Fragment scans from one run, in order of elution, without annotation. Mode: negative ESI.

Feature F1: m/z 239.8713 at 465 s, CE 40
ProductMz | Abundance
---: | ---:
202.079 | 100
203.087 | 96
239.871 | 38
201.072 | 32
161.894 | 7
59.014 | 5

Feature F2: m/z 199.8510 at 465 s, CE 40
ProductMz | Abundance
---: | ---:
199.851 | 100
99.926 | 32
100.032 | 16
114.738 | 14
67.470 | 13
77.404 | 12
51.415 | 12

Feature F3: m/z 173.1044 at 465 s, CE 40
ProductMz | Abundance
---: | ---:
154.948 | 100
131.083 | 10
76.970 | 5

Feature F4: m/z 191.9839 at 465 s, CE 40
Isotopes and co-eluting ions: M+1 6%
ProductMz | Abundance
---: | ---:
59.014 | 100
132.970 | 17
176.961 | 8

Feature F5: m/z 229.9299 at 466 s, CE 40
ProductMz | Abundance
---: | ---:
202.079 | 100
203.087 | 80
201.072 | 40

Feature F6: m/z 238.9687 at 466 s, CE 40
ProductMz | Abundance
---: | ---:
202.079 | 100
59.014 | 92
203.087 | 87
201.072 | 33
116.929 | 16
160.893 | 9
223.028 | 8
196.980 | 8
207.041 | 6
61.989 | 6
194.906 | 6
135.966 | 6
220.861 | 5
118.927 | 4

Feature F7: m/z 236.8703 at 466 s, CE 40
ProductMz | Abundance
---: | ---:
59.014 | 100
116.929 | 20
202.079 | 14
203.087 | 14
60.017 | 6
194.982 | 6
133.968 | 6
201.072 | 5
236.871 | 4
177.958 | 4

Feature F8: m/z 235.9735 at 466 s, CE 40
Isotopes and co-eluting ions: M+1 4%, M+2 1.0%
ProductMz | Abundance
---: | ---:
59.014 | 100
116.929 | 19
202.079 | 15
203.087 | 12
60.017 | 7
133.968 | 6
194.982 | 5
201.071 | 5
177.958 | 4

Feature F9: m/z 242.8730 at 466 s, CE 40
ProductMz | Abundance
---: | ---:
202.079 | 100
203.087 | 81
201.071 | 34
242.873 | 34
164.896 | 5
202.103 | 4

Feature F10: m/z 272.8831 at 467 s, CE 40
ProductMz | Abundance
---: | ---:
202.079 | 100
203.087 | 96
116.929 | 92
201.072 | 37
272.884 | 18
168.931 | 6
230.932 | 4

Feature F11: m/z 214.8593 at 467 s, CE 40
ProductMz | Abundance
---: | ---:
202.079 | 100
203.087 | 89
197.857 | 42
201.072 | 37
214.860 | 27
114.934 | 17
116.929 | 13
78.959 | 7

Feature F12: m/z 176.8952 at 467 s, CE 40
ProductMz | Abundance
---: | ---:
176.895 | 100
59.014 | 31
79.661 | 21
66.422 | 21
137.808 | 20
111.160 | 19
67.183 | 19
63.524 | 19
101.546 | 19
74.415 | 19
137.940 | 18
71.791 | 18
87.772 | 16

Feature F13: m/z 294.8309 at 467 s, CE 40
ProductMz | Abundance
---: | ---:
202.079 | 100
203.087 | 84
276.821 | 39
201.072 | 36
116.928 | 14
259.817 | 12
176.896 | 7
294.833 | 7
194.906 | 6
96.960 | 5

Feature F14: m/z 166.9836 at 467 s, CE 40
ProductMz | Abundance
---: | ---:
166.984 | 100
148.974 | 88
120.942 | 17
68.996 | 15

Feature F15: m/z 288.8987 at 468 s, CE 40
ProductMz | Abundance
---: | ---:
202.079 | 100
203.087 | 77
229.886 | 65
244.909 | 35
201.071 | 33
288.899 | 22
78.959 | 12
246.888 | 9
59.014 | 4

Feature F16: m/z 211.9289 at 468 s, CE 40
ProductMz | Abundance
---: | ---:
167.929 | 100
202.079 | 81
203.087 | 62
185.940 | 46
169.909 | 45
187.919 | 25
201.072 | 24
59.014 | 20
152.917 | 16
149.919 | 12
108.926 | 10
151.899 | 5
63.962 | 5
76.971 | 4

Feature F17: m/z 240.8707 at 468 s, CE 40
ProductMz | Abundance
---: | ---:
240.871 | 100
202.079 | 94
203.087 | 80
201.072 | 41
59.014 | 25
162.894 | 16

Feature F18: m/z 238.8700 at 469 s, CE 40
ProductMz | Abundance
---: | ---:
59.014 | 100
202.079 | 88
203.087 | 71
238.870 | 58
201.072 | 26
116.929 | 12
223.029 | 9
196.980 | 8
207.041 | 6
61.018 | 6
160.893 | 5
118.927 | 5
115.921 | 5
135.965 | 4
194.906 | 4
179.956 | 4
61.989 | 4

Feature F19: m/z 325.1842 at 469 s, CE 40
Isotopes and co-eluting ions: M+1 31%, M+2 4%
ProductMz | Abundance
---: | ---:
202.079 | 100
203.087 | 86
325.184 | 78
201.071 | 31
183.012 | 26
202.104 | 5

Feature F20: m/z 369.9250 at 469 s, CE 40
ProductMz | Abundance
---: | ---:
202.079 | 100
203.087 | 89
59.014 | 67
201.072 | 43
235.974 | 27
193.963 | 26
191.984 | 5

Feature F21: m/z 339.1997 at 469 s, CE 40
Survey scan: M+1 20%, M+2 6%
ProductMz | Abundance
---: | ---:
202.079 | 100
203.087 | 96
339.200 | 85
183.012 | 33
201.071 | 32
78.959 | 9
96.970 | 7

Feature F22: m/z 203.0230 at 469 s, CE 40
ProductMz | Abundance
---: | ---:
59.014 | 100
201.071 | 49
203.024 | 13
76.100 | 5

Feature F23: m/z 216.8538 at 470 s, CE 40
ProductMz | Abundance
---: | ---:
199.851 | 100
116.929 | 78
216.854 | 64
59.014 | 45
202.079 | 26
203.087 | 24
174.993 | 12
201.072 | 10
99.926 | 4

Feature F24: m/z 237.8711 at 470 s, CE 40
ProductMz | Abundance
---: | ---:
202.079 | 100
203.086 | 83
59.014 | 64
237.872 | 48
201.072 | 33
60.017 | 14
117.929 | 14
116.929 | 14
61.018 | 9
159.895 | 8
195.980 | 6

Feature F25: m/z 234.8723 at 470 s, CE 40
ProductMz | Abundance
---: | ---:
59.014 | 100
202.079 | 7
131.973 | 7
175.963 | 6
203.087 | 5

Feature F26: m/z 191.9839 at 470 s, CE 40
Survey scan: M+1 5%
ProductMz | Abundance
---: | ---:
59.014 | 100
132.971 | 12
176.962 | 8

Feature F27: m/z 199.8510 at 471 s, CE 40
ProductMz | Abundance
---: | ---:
199.851 | 100
99.927 | 28
88.186 | 13

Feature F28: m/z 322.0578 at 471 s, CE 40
ProductMz | Abundance
---: | ---:
202.079 | 100
203.087 | 85
201.072 | 39
262.037 | 14

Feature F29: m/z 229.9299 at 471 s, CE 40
ProductMz | Abundance
---: | ---:
202.079 | 100
203.087 | 80
201.072 | 35

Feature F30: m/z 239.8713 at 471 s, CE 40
ProductMz | Abundance
---: | ---:
202.079 | 100
203.087 | 82
201.071 | 40
239.872 | 26

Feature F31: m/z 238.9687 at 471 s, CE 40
ProductMz | Abundance
---: | ---:
202.079 | 100
59.014 | 93
203.087 | 84
201.071 | 34
116.929 | 11
223.029 | 8
196.980 | 8
135.966 | 7
207.043 | 7
160.893 | 6
61.018 | 5
61.988 | 5

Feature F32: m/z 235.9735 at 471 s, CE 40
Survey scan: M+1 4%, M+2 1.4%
ProductMz | Abundance
---: | ---:
59.014 | 100
116.929 | 19
202.079 | 14
203.087 | 11
60.017 | 7
194.982 | 6
133.968 | 6
201.071 | 5
177.958 | 5

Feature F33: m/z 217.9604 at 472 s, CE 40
ProductMz | Abundance
---: | ---:
202.079 | 100
200.851 | 85
203.087 | 85
116.929 | 35
117.929 | 33
201.071 | 33
59.014 | 16
114.958 | 10
158.948 | 5

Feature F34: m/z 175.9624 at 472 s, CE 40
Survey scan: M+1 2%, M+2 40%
ProductMz | Abundance
---: | ---:
87.983 | 100
59.014 | 92
131.973 | 80
112.085 | 27
88.025 | 25
133.844 | 25

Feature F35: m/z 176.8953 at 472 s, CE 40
ProductMz | Abundance
---: | ---:
176.896 | 100
59.014 | 22
60.149 | 22
140.868 | 20

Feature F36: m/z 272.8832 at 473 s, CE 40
ProductMz | Abundance
---: | ---:
202.079 | 100
116.929 | 90
203.087 | 76
201.072 | 34
272.884 | 22
168.929 | 8
230.930 | 6
212.919 | 4

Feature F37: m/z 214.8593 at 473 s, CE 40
ProductMz | Abundance
---: | ---:
202.079 | 100
203.087 | 86
197.857 | 43
201.071 | 37
214.859 | 30
114.934 | 18
116.929 | 13
78.959 | 8

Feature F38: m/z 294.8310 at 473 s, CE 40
ProductMz | Abundance
---: | ---:
202.079 | 100
203.087 | 89
201.071 | 38
276.821 | 32
116.928 | 14
259.818 | 9
294.831 | 8
194.905 | 7
176.896 | 5

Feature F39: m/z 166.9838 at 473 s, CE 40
ProductMz | Abundance
---: | ---:
148.973 | 100
166.984 | 96
138.953 | 23
68.996 | 19

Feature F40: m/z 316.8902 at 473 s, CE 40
ProductMz | Abundance
---: | ---:
202.079 | 100
203.087 | 94
201.072 | 43
116.929 | 41
78.959 | 25
59.014 | 8
194.907 | 8
229.161 | 5

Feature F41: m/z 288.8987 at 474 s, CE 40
ProductMz | Abundance
---: | ---:
202.079 | 100
203.087 | 99
229.886 | 61
201.072 | 41
244.909 | 33
288.898 | 22
78.959 | 19
246.889 | 9
270.890 | 6
261.875 | 6

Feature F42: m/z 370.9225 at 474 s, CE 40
ProductMz | Abundance
---: | ---:
202.079 | 100
203.087 | 92
59.014 | 63
201.072 | 35
193.963 | 22
235.974 | 13
328.912 | 5
202.055 | 4

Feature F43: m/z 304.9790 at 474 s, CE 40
ProductMz | Abundance
---: | ---:
202.079 | 100
203.087 | 91
201.071 | 35
162.916 | 20
304.980 | 20
177.904 | 9
218.943 | 8
85.030 | 8
144.906 | 6

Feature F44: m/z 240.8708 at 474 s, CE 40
ProductMz | Abundance
---: | ---:
202.079 | 100
203.087 | 87
240.871 | 66
201.072 | 35
59.014 | 18
162.894 | 9

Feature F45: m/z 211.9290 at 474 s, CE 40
ProductMz | Abundance
---: | ---:
202.079 | 100
167.929 | 99
203.087 | 83
185.940 | 51
169.909 | 46
201.071 | 33
59.014 | 23
187.919 | 21
152.916 | 17
149.919 | 15
108.926 | 13
151.898 | 7
64.971 | 5

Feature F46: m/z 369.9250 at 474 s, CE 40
ProductMz | Abundance
---: | ---:
202.079 | 100
203.087 | 92
59.014 | 53
201.071 | 43
235.974 | 17
193.963 | 15

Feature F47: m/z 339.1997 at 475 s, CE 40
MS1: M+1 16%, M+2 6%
ProductMz | Abundance
---: | ---:
202.079 | 100
203.087 | 88
339.200 | 79
201.072 | 36
183.012 | 24
96.970 | 5
78.959 | 5

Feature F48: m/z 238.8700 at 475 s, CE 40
ProductMz | Abundance
---: | ---:
202.079 | 100
59.014 | 95
203.087 | 94
238.870 | 56
201.072 | 33
116.928 | 15
223.029 | 14
196.980 | 9
179.956 | 6
160.893 | 6
220.859 | 6
207.041 | 5
118.927 | 5
194.906 | 5
61.989 | 5
135.966 | 4

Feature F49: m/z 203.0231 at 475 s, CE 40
ProductMz | Abundance
---: | ---:
59.014 | 100
201.071 | 56
203.025 | 15
74.965 | 5
65.091 | 4

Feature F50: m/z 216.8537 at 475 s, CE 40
ProductMz | Abundance
---: | ---:
199.851 | 100
116.929 | 75
216.854 | 72
59.014 | 44
202.079 | 22
203.087 | 19
174.993 | 13
201.072 | 8
99.926 | 4

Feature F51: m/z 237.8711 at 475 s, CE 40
ProductMz | Abundance
---: | ---:
202.079 | 100
203.087 | 77
59.014 | 71
237.871 | 48
201.071 | 31
60.017 | 15
116.929 | 14
117.929 | 11
195.983 | 11
61.018 | 10
219.861 | 5
159.894 | 4
61.989 | 4

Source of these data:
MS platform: Thermo Orbitrap Exploris 120
Preparation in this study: Colon (25 mg) homogenised in cold 80% methanol, dried, reconstituted; HILIC ( Premier ZHILIC) on Orbitrap Exploris 120, negative ESI, m/z 70-1050, pooled QC runs.
Run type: pooled QC
Run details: material: Colon; chromatography: HILIC; Premier ZHILIC column (2.1 × 100 mm, 1.7 μm)
Dataset: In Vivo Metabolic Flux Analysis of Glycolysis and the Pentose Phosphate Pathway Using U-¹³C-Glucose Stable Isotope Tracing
